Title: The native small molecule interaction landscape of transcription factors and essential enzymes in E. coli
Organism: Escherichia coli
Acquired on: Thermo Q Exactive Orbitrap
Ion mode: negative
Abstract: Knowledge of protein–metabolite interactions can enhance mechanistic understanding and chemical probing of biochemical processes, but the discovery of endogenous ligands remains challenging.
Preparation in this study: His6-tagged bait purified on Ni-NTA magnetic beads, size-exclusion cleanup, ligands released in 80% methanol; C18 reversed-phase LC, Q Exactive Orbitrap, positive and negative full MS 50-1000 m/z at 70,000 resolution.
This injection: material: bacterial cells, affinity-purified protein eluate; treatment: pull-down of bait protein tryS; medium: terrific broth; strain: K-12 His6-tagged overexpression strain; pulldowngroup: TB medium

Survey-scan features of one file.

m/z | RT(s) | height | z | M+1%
465.270 | 583 | 1.3e5 | - | -
226.108 | 583 | 9.2e4 | - | -
227.165 | 589 | 9.2e4 | - | -
329.143 | 590 | 1.1e5 | - | -
675.326 | 590 | 1.1e5 | - | -
620.383 | 590 | 1.1e5 | - | -
465.340 | 590 | 1.1e5 | - | -
287.077 | 590 | 1.0e5 | - | -
129.091 | 590 | 1.0e5 | - | -
339.144 | 590 | 1.0e5 | - | -
325.165 | 590 | 8.0e4 | - | -
294.182 | 591 | 1.0e5 | - | -
275.150 | 591 | 8.2e4 | - | -
271.013 | 593 | 1.0e5 | - | -
231.050 | 593 | 9.3e4 | - | -
